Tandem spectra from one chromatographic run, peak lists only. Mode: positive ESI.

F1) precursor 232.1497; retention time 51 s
95.083 60.0
101.022 53.3
113.058 62.2
132.100 73.3
157.057 57.8
163.111 62.2
168.098 42.2
185.075 48.9
188.114 46.7
189.962 77.8
193.084 62.2
213.121 60.0
227.013 51.1
232.152 100.0

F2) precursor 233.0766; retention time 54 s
113.962 19.6
131.065 20.3
132.962 16.5
181.087 24.7
188.121 31.6
199.097 13.3
205.042 13.9
207.034 17.1
215.120 19.6
216.056 15.8
216.141 16.5
217.076 13.9
223.046 17.1
233.079 100.0

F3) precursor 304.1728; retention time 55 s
113.060 100.0
123.055 8.0
132.096 6.6
143.101 8.2
162.050 7.7
172.077 6.6
175.070 6.6
242.921 9.2
257.163 6.1
271.200 7.3
277.112 6.6
287.096 9.9
287.144 8.2
288.032 6.8

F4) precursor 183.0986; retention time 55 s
102.092 49.1
102.959 23.7
119.050 26.3
123.083 22.0
131.974 46.6
141.958 21.2
159.973 100.0
160.013 28.8
160.051 21.2
163.965 22.0
167.132 26.3
177.042 26.3
177.984 23.7
183.099 78.8

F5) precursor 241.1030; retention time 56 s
137.021 23.4
163.081 5.5
163.119 14.5
183.167 11.0
204.119 19.3
208.978 17.2
217.014 14.5
223.061 24.8
224.885 23.4
225.144 16.6
239.088 20.0
241.104 100.0

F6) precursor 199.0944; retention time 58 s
93.074 23.1
123.043 23.1
127.086 27.7
137.102 23.8
159.940 17.7
159.970 20.8
179.022 16.1
179.990 28.5
180.070 30.8
181.083 42.3
181.133 16.9
183.062 17.7
188.068 23.1
199.093 100.0

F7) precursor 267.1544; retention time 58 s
99.030 57.5
101.046 62.5
125.064 67.5
200.043 75.0
201.071 52.5
203.005 65.0
214.968 52.5
249.145 100.0
250.129 55.0
250.929 60.0

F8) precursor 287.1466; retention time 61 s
79.997 18.8
113.059 100.0
139.005 16.5
149.055 14.3
169.148 31.6
192.181 23.3
192.974 12.8
200.981 24.1
228.023 15.0
230.083 33.8
260.007 21.1
264.879 16.5
269.243 16.5
279.102 18.0

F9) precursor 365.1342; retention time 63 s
117.090 25.6
175.134 20.2
192.963 23.3
207.080 18.6
211.097 20.9
221.085 20.2
223.100 20.2
233.085 22.5
249.097 20.2
252.965 26.4
293.093 20.2
301.101 20.9
324.997 23.3
365.137 100.0

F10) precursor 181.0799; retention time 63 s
117.957 24.1
117.972 25.0
123.084 25.9
130.071 29.5
131.973 32.2
139.075 25.9
141.963 37.5
151.073 37.5
155.074 55.4
159.968 81.2
165.089 28.6
176.997 25.9
177.978 58.1
181.078 100.0

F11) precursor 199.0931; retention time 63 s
92.061 85.4
95.085 56.1
113.964 87.9
124.118 53.7
135.065 56.1
157.067 75.7
159.971 56.1
166.098 100.0
176.071 68.3
181.029 61.0
181.074 70.8
182.987 58.5
183.100 53.7
193.018 70.8

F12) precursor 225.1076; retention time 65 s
151.075 26.0
159.976 20.3
176.079 18.7
178.067 19.5
183.087 21.1
184.969 21.1
184.994 32.5
207.094 33.3
208.061 21.9
208.096 20.3
215.103 28.5
217.934 32.5
223.073 18.7
225.110 100.0

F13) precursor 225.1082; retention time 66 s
131.089 75.0
133.011 80.5
157.127 61.1
158.965 69.4
159.963 69.4
177.982 75.0
179.038 52.8
184.978 63.9
185.078 100.0
194.041 72.2
206.983 91.6
207.117 83.3
209.080 50.0
215.019 75.0

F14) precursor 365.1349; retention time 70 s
99.082 18.3
183.093 22.0
194.910 15.6
209.074 28.4
211.097 24.8
247.111 19.3
257.908 16.5
276.112 20.2
282.867 22.9
303.081 20.2
349.146 17.4
353.105 19.3
363.217 18.3
365.134 100.0

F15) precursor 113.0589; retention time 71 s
95.048 24.8
113.061 100.0

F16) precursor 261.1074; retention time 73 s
81.068 26.8
113.059 55.3
121.092 22.8
137.060 25.2
157.044 21.9
159.097 30.1
163.109 21.9
179.029 21.9
201.051 24.4
214.008 25.2
227.161 24.4
243.159 29.3
257.038 27.6
261.110 100.0

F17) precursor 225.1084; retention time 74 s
95.085 13.9
135.116 10.5
149.092 14.4
151.011 17.7
162.009 11.0
169.011 14.8
182.979 12.4
183.102 19.1
189.101 10.0
205.050 13.9
206.078 8.1
207.986 11.5
208.035 18.2
225.109 100.0

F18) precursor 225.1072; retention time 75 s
105.043 54.2
113.098 64.6
121.112 56.3
137.056 64.6
141.957 52.1
159.968 50.0
162.020 56.3
163.078 45.8
165.055 52.1
178.104 37.5
189.120 54.2
189.970 77.1
206.954 100.0
218.961 39.6

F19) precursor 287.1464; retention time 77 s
110.980 17.3
113.060 100.0
120.010 25.6
135.009 20.3
157.082 22.6
169.089 25.6
206.084 32.3
221.070 16.5
228.065 24.8
241.072 17.3
243.037 19.5
243.077 17.3
261.052 16.5
285.133 22.6

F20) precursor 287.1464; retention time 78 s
113.060 100.0
114.064 38.4
115.064 26.7
116.975 11.0
141.090 15.8
200.073 17.8
207.028 16.4
215.091 9.6
234.080 17.8
268.006 19.9
269.037 18.5
271.027 10.3
280.134 19.2

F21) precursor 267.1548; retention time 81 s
106.976 25.3
131.974 18.4
141.066 19.0
149.094 19.6
160.987 22.2
161.083 24.0
175.010 17.1
186.993 19.0
223.100 26.0
249.156 17.1
251.096 21.5
251.163 17.1
257.039 18.4
267.153 100.0

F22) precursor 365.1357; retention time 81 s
105.030 24.2
155.054 18.9
160.068 21.2
163.073 19.7
183.101 49.2
188.069 100.0
188.119 22.0
205.096 42.4
206.104 28.8
207.062 25.0
227.127 19.7
228.047 20.5
258.119 18.9
307.790 18.2

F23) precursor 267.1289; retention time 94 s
141.960 19.0
145.099 19.8
181.074 15.7
188.122 27.3
192.910 14.0
208.107 21.5
208.265 19.8
223.058 19.8
243.064 24.8
243.801 15.7
244.993 21.5
248.161 29.7
250.119 27.3
267.130 100.0

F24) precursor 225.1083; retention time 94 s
101.058 21.3
105.037 24.0
125.091 14.0
129.055 22.7
147.970 13.3
159.973 20.7
160.972 23.3
162.025 25.3
167.070 15.3
173.061 14.0
191.040 16.0
203.062 18.0
209.157 36.0
225.108 100.0

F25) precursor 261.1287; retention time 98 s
86.061 9.5
113.060 13.7
128.078 16.8
132.103 11.1
145.010 9.9
165.875 11.1
215.024 10.3
225.103 12.2
226.156 10.7
243.084 18.3
244.152 13.0
245.068 18.3
245.089 11.1
261.130 100.0

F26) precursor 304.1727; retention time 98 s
97.070 21.0
113.060 100.0
113.090 27.4
114.066 20.2
137.048 24.2
167.000 23.4
191.031 23.4
225.028 17.7
230.882 33.9
237.047 18.5
264.033 26.6
275.054 18.5
277.125 25.8
288.170 20.2

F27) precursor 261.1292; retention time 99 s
116.964 10.3
132.105 7.7
134.998 7.4
165.089 10.7
167.078 11.8
169.081 9.9
184.155 11.0
193.068 11.4
208.133 12.1
217.076 9.6
243.052 9.2
245.088 9.6
246.098 10.7
261.132 100.0

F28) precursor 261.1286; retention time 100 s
109.065 5.5
132.103 4.7
149.075 5.7
183.124 5.3
191.106 6.2
207.149 4.5
209.114 4.3
210.094 4.5
220.904 6.4
242.993 6.0
245.074 7.6
245.103 12.3
246.179 5.5
261.131 100.0

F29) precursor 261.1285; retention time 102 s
111.078 8.8
113.062 8.2
115.079 14.3
199.057 7.0
204.062 7.9
207.134 7.3
215.068 11.0
226.105 8.2
229.079 7.0
233.072 8.8
235.092 9.1
243.052 7.6
245.133 7.6
261.130 100.0

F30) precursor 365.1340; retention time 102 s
127.088 68.6
183.033 88.6
183.105 82.9
195.099 42.9
201.111 65.7
207.100 97.2
233.078 97.2
243.055 85.7
258.929 80.0
278.028 82.9
302.094 91.4
322.163 57.1
330.263 100.0
349.109 68.6

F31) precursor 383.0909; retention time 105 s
106.051 23.7
127.039 24.6
180.084 30.7
183.097 26.3
196.074 23.7
221.070 25.4
223.090 37.7
225.111 28.1
233.097 30.7
244.062 23.7
252.133 29.0
308.052 24.6
358.873 36.8
383.094 100.0

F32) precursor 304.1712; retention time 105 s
113.062 100.0
116.051 25.6
167.938 26.5
171.096 23.1
173.118 27.3
189.044 20.5
207.054 32.5
229.037 29.9
241.174 19.7
243.133 20.5
257.246 19.7
267.045 29.9
287.056 29.1
287.158 25.6

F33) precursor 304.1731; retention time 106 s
75.076 24.2
107.073 21.7
113.020 23.3
113.059 100.0
114.100 17.5
117.074 19.2
122.078 21.7
154.083 17.5
165.058 30.8
223.117 21.7
226.153 24.2
287.143 19.2
288.085 25.8
304.174 20.8

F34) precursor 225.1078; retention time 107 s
106.045 32.5
127.088 20.8
162.113 20.8
172.066 36.7
183.097 17.5
201.043 22.5
201.863 17.5
206.076 30.8
207.099 21.7
207.137 36.7
207.986 30.0
208.107 18.3
209.163 29.2
225.109 100.0

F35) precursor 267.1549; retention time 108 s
90.969 21.7
139.044 19.4
155.064 17.8
180.059 18.6
205.227 18.6
221.075 24.0
221.923 24.0
223.064 17.8
241.879 18.6
245.008 20.9
247.167 18.6
249.106 18.6
249.147 26.4
267.156 100.0

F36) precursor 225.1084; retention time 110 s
105.020 15.1
123.079 10.7
143.003 13.2
149.094 11.2
191.161 13.2
207.014 13.2
213.046 11.2
225.108 100.0

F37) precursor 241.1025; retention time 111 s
84.079 30.7
97.066 25.4
97.967 26.3
111.053 21.1
114.032 22.8
137.060 18.4
140.047 38.6
169.089 26.3
197.101 27.2
207.097 24.6
211.135 26.3
223.091 20.2
223.121 21.1
241.104 100.0

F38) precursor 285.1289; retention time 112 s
99.084 22.8
101.110 17.9
111.947 22.8
113.061 100.0
141.102 26.0
156.100 24.4
157.047 24.4
162.091 24.4
202.081 18.7
225.109 21.1
226.033 21.1
251.172 25.2
265.248 26.0
285.127 64.2

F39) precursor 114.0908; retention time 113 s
97.076 15.6
114.091 100.0

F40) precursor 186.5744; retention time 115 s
83.090 43.7
125.093 42.3
152.061 43.7
154.019 49.3
157.032 50.7
157.057 60.5
166.060 43.7
168.036 38.0
168.111 42.3
169.076 43.7
175.067 100.0
178.037 47.9
184.050 53.5
185.021 50.7

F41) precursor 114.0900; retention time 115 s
113.962 23.1
114.091 100.0
114.123 14.4

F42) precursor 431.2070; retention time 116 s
111.081 20.7
129.066 15.2
130.048 16.2
183.041 12.6
201.055 23.2
219.063 15.3
240.123 13.2
257.150 100.0
258.153 17.4
269.085 10.6
275.160 62.9
329.113 28.3
373.099 13.6
415.110 13.9

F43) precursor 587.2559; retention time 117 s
183.045 22.6
185.022 30.1
194.026 18.8
219.067 23.0
242.087 18.4
245.050 25.5
291.089 21.8
297.143 29.7
309.126 22.6
313.111 43.5
329.118 25.5
373.099 20.9
450.186 36.8
587.258 100.0

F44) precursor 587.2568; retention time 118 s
123.041 15.2
183.043 29.6
227.031 17.5
275.164 27.6
286.108 25.3
297.138 33.1
313.109 50.2
329.114 26.5
373.099 25.3
383.154 14.4
415.112 20.6
459.178 15.6
501.184 22.2
587.258 100.0

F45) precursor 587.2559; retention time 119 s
201.045 29.7
201.064 34.4
219.064 30.5
257.151 30.5
268.098 33.6
279.075 29.7
297.146 58.6
311.149 41.4
313.112 100.0
314.119 37.5
355.099 30.5
450.693 35.2
501.187 96.1
587.260 62.5

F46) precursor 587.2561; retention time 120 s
185.032 40.1
201.055 42.3
245.124 29.9
251.106 63.5
257.146 35.8
258.070 35.0
268.095 29.9
269.080 39.4
275.162 44.5
310.107 45.3
313.112 100.0
313.161 30.7
329.114 32.8
587.261 61.3

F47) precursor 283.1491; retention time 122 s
101.016 23.8
119.017 27.0
137.060 31.0
143.065 26.2
156.080 24.6
165.060 23.8
193.029 34.1
223.099 23.0
225.118 22.2
245.901 27.8
263.900 27.0
274.084 26.2
281.131 24.6
283.151 100.0

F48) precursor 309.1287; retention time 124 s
87.100 6.0
89.059 3.9
156.112 5.6
191.103 5.4
193.173 6.5
198.086 6.2
247.102 5.0
252.873 4.0
257.118 5.8
275.074 5.8
285.112 5.2
290.029 5.4
291.160 3.9
309.131 100.0

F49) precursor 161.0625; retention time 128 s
84.961 19.7
97.971 26.5
117.039 29.5
125.987 19.7
132.976 19.7
139.050 34.8
140.058 18.2
141.092 23.5
142.095 25.0
143.041 15.1
143.991 33.3
148.055 25.0
148.975 22.0
161.064 100.0

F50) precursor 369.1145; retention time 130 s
122.030 28.7
137.063 25.0
169.048 33.3
184.074 38.0
190.078 42.6
203.025 29.6
224.059 24.1
251.056 25.9
312.377 31.5
321.128 26.9
349.164 31.5
367.154 36.1
367.207 29.6
369.114 100.0

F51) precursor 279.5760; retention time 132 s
113.060 22.7
119.084 22.7
158.998 21.3
164.986 23.3
165.012 22.7
179.104 24.7
192.982 24.7
210.079 28.0
211.055 21.3
223.055 22.0
259.060 47.3
262.034 22.0
268.071 100.0
277.076 37.3

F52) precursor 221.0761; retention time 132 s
110.071 10.5
110.975 13.1
113.062 11.8
120.082 12.2
125.060 12.2
149.060 11.4
153.062 16.2
154.017 14.8
163.073 13.1
165.088 14.4
180.073 16.6
199.958 14.4
211.054 15.7
221.076 100.0

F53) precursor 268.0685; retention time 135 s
100.040 100.0
125.058 80.0
131.047 74.3
144.012 77.1
153.057 94.3
159.080 71.4
167.065 77.1
170.090 77.1
175.113 71.4
185.045 80.0
195.010 85.7
234.107 85.7
251.056 74.3
252.123 91.4

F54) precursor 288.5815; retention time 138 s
87.045 20.3
99.080 21.5
113.060 100.0
155.074 22.1
181.045 22.1
194.060 22.7
223.049 36.2
259.035 20.3
259.065 31.9
263.118 27.0
268.071 38.6
277.078 40.5
279.042 21.5
282.007 21.5

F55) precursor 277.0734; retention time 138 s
107.061 38.6
116.986 29.0
136.981 26.3
137.091 32.4
175.032 33.3
184.075 49.1
195.018 30.7
195.067 30.7
223.054 34.2
259.067 79.8
259.138 33.3
260.055 35.1
268.067 100.0
277.071 54.4

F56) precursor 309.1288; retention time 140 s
139.075 6.5
144.010 5.3
162.021 10.5
167.044 5.0
173.161 5.0
193.123 6.4
206.158 5.3
218.084 7.1
222.045 5.9
249.113 5.5
290.169 5.3
291.068 6.4
307.119 10.7
309.132 100.0

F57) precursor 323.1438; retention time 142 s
102.967 61.4
123.119 79.5
125.959 59.1
130.051 90.9
174.042 79.5
177.071 68.2
194.091 52.3
213.081 100.0
229.044 65.9
233.115 61.4
265.139 63.6
284.054 79.5
303.102 56.8
304.186 61.4

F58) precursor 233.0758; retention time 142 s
105.035 21.1
109.096 26.8
111.079 20.4
158.995 47.2
161.033 26.0
177.004 45.1
181.112 21.8
189.125 37.3
198.120 20.4
202.061 23.9
213.077 20.4
222.085 47.2
222.999 28.2
233.076 100.0

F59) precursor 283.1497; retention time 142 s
94.067 23.3
95.048 22.1
100.046 22.7
109.105 29.4
168.106 19.6
171.117 18.4
184.029 17.2
203.107 17.2
217.050 22.1
221.052 19.0
265.148 30.7
275.104 22.1
281.132 20.9
283.154 100.0

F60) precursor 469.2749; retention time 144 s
191.098 20.4
219.088 18.9
227.123 15.9
241.100 19.9
241.141 29.3
251.124 100.0
253.105 15.4
267.152 18.4
283.152 23.4
300.024 19.4
313.205 15.4
323.126 17.9
329.146 17.9
337.147 16.4

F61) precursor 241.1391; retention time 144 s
93.070 10.2
105.034 9.6
129.059 9.9
141.062 9.9
146.106 9.1
183.029 11.1
183.049 9.1
194.121 10.5
195.004 10.8
197.130 17.8
203.056 9.1
207.136 10.2
223.095 16.7
241.142 100.0

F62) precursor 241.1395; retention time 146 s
114.946 18.4
123.077 18.4
129.092 26.3
135.118 18.4
158.974 19.7
168.070 21.1
179.101 23.0
191.061 24.3
205.098 18.4
207.063 36.2
207.142 41.5
217.076 22.4
222.083 21.7
241.142 100.0

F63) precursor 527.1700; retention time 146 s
137.067 33.1
175.081 31.5
176.042 25.2
262.101 26.8
267.124 36.2
281.132 55.1
283.071 25.2
283.117 40.2
283.150 100.0
297.133 29.9
307.116 31.5
332.089 30.7
433.190 26.8
527.170 89.7

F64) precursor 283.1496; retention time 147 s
131.083 10.3
134.032 9.0
155.077 9.0
179.104 9.6
206.118 9.3
209.079 10.6
209.128 9.6
225.106 10.9
243.170 10.6
245.117 9.6
248.145 10.3
265.144 25.4
265.167 10.6
283.151 100.0

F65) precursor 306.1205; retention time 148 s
113.063 100.0
114.060 60.0
154.093 55.6
174.105 71.1
189.123 60.0
195.124 60.0
231.097 64.5
263.040 57.8
269.111 68.9
269.138 66.7
281.108 60.0
287.150 57.8
290.137 66.7
304.139 88.9

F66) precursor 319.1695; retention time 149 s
95.050 10.9
121.068 8.0
181.122 9.5
187.109 7.2
197.087 10.6
239.118 8.9
259.124 7.2
265.036 8.9
267.164 8.3
277.042 8.0
280.060 9.5
299.068 7.5
308.100 9.7
319.173 100.0

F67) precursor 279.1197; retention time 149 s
109.102 46.1
120.086 46.1
125.060 51.9
166.087 50.0
175.084 51.9
181.052 50.0
192.084 73.1
205.081 59.6
225.141 57.7
231.939 55.8
243.123 57.7
243.160 100.0
261.138 50.0
279.118 51.9

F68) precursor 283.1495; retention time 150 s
151.070 3.2
163.109 3.6
201.012 3.8
207.113 3.8
228.044 4.0
247.133 6.4
265.142 12.4
266.144 6.7
268.181 3.3
276.125 4.3
277.082 4.4
281.121 3.7
281.130 3.3
283.151 100.0

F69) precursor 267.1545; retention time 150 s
86.092 9.8
137.062 9.5
158.077 8.0
159.042 9.8
161.060 8.0
167.070 8.6
191.100 8.0
195.115 8.0
201.020 8.6
245.043 8.6
249.037 8.0
249.115 16.3
249.145 9.8
267.156 100.0

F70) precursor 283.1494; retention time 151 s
100.988 9.9
123.041 16.5
158.995 9.7
159.082 14.1
191.067 9.2
206.065 12.0
223.132 15.4
227.066 16.2
227.094 9.7
239.140 9.2
251.082 17.5
265.139 50.8
265.199 9.2
283.152 100.0

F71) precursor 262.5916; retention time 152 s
98.975 58.2
117.068 29.5
157.022 33.3
170.997 34.1
171.109 35.7
175.073 30.2
177.003 36.4
187.113 37.2
189.123 38.8
198.064 33.3
212.070 45.7
219.017 44.2
251.083 100.0
260.092 96.1

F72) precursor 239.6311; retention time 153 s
76.038 76.7
85.028 35.5
98.060 32.2
102.092 36.7
116.019 72.2
139.067 38.9
139.113 38.9
143.091 36.7
144.012 41.1
144.101 38.9
162.020 100.0
163.114 32.2
220.082 35.5
233.139 33.3

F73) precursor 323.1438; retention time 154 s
121.044 25.0
165.086 29.5
170.992 22.3
205.056 25.9
207.126 25.9
251.084 24.1
262.089 34.8
263.057 22.3
265.054 22.3
274.101 37.5
305.120 31.2
305.144 35.7
321.131 26.8
323.148 100.0

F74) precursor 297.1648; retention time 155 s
81.072 13.3
115.038 13.3
149.058 14.6
173.096 14.1
191.109 11.1
202.100 13.8
203.067 15.1
203.111 13.3
209.114 10.6
245.121 18.0
245.157 13.5
263.128 13.0
279.158 20.4
297.168 100.0

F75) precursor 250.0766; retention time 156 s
107.051 40.2
163.053 61.6
164.986 30.3
173.119 35.7
181.047 31.2
183.103 31.2
184.060 36.6
190.963 37.5
193.062 60.7
199.021 33.0
201.006 38.4
205.048 32.2
219.016 36.6
250.075 100.0

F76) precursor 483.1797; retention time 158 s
139.041 37.6
181.044 42.2
184.071 45.9
207.091 35.8
242.143 37.6
281.137 43.1
283.149 28.4
298.111 30.3
301.094 30.3
305.092 33.0
350.192 34.9
433.124 34.9
433.302 33.9
483.186 100.0

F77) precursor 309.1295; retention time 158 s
77.028 6.9
103.036 7.1
130.085 8.3
152.029 8.0
177.011 8.0
208.049 7.6
251.118 6.9
251.169 7.6
253.047 8.9
275.137 6.7
285.112 7.6
291.163 10.6
293.161 6.9
309.132 100.0

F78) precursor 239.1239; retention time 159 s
93.072 11.9
99.044 12.3
109.062 11.5
123.117 12.8
151.112 12.8
153.079 10.6
165.050 15.0
168.962 12.8
179.072 10.1
179.107 14.1
216.964 11.9
223.135 18.1
225.088 11.0
239.126 100.0

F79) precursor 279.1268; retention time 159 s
86.090 85.7
109.064 73.8
117.072 69.1
144.101 69.1
155.109 76.2
166.088 71.4
175.100 78.6
201.040 69.1
207.137 88.1
211.076 76.2
215.038 71.4
217.090 90.5
237.029 100.0
267.090 97.6

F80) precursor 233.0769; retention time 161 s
95.081 25.9
97.102 23.0
109.000 25.2
125.095 22.3
147.126 20.9
167.054 25.2
180.001 24.5
185.040 20.1
190.077 31.7
201.091 20.9
207.117 23.7
209.021 24.5
217.143 46.8
233.075 100.0

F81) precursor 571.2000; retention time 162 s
117.094 27.8
167.070 34.9
181.049 100.0
201.042 26.2
211.109 27.0
258.087 31.7
279.109 31.0
281.038 29.4
301.097 33.3
324.150 34.1
325.162 34.9
337.109 52.4
344.119 27.0
569.203 34.1

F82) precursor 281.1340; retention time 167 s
97.064 14.7
151.047 12.2
168.111 10.8
169.060 26.2
169.122 10.8
170.062 23.3
172.056 12.2
176.087 11.1
181.085 11.1
182.112 11.1
263.913 12.2
271.167 15.4
279.135 20.1
281.135 100.0

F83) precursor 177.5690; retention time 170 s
110.099 30.0
111.082 100.0
112.082 15.0
131.952 21.7
133.098 17.5
143.058 26.7
146.010 28.3
152.063 21.7
157.050 24.2
159.969 25.0
160.987 21.7
161.063 24.2
161.096 19.2
172.023 17.5

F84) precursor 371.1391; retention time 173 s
133.119 3.7
137.099 3.5
150.060 3.4
167.075 4.2
181.051 4.5
191.146 4.1
209.152 5.0
236.141 3.8
237.147 4.6
311.111 100.0
312.115 21.4
313.118 4.2
369.226 14.3
371.140 6.0

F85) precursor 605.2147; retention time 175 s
181.047 32.4
182.150 36.1
207.059 28.7
267.159 62.9
307.150 45.4
323.145 50.9
323.190 31.5
325.200 34.3
379.169 41.7
444.181 36.1
522.690 32.4
552.891 31.5
556.080 37.0
605.219 100.0

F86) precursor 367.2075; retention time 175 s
170.058 19.7
225.118 22.4
235.106 22.4
236.133 19.7
244.130 25.2
251.123 23.1
262.133 25.2
281.930 26.5
292.135 20.4
315.119 19.7
319.078 22.4
365.159 21.1
365.190 28.6
367.213 100.0

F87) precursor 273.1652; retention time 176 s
97.101 6.9
149.096 6.9
185.089 7.8
213.115 16.9
214.110 8.0
223.975 7.8
237.200 8.6
252.097 8.9
253.050 7.2
254.112 8.3
257.144 7.8
259.112 8.0
267.034 7.5
273.166 100.0

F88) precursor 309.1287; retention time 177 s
111.043 3.5
129.130 3.5
159.097 3.5
162.022 14.8
163.019 5.8
171.122 4.1
181.048 5.4
201.077 3.5
287.089 4.8
290.143 10.1
291.141 4.3
293.246 3.5
307.164 5.1
309.130 100.0

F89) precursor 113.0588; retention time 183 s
113.060 100.0
113.100 15.1
113.484 4.2

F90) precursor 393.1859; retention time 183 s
123.077 93.2
127.075 79.6
141.076 75.0
209.117 77.3
235.096 72.7
248.057 72.7
250.119 72.7
257.109 75.0
262.134 100.0
274.991 72.7
301.132 79.6
323.154 72.7
358.100 77.3
374.153 88.7

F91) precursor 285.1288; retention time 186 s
105.070 46.5
113.057 45.0
113.128 52.1
128.967 43.6
143.094 47.9
198.087 46.5
202.087 53.5
204.090 56.3
224.124 56.3
225.020 43.6
241.106 53.5
261.041 100.0
262.042 83.0
269.150 45.0

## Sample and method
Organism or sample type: Homo sapiens
Instrument: maXis
Clinical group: healthy
Method: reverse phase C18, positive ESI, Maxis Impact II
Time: Week 4
Material: skin swab, armpit
Study: Lululemon clothes study
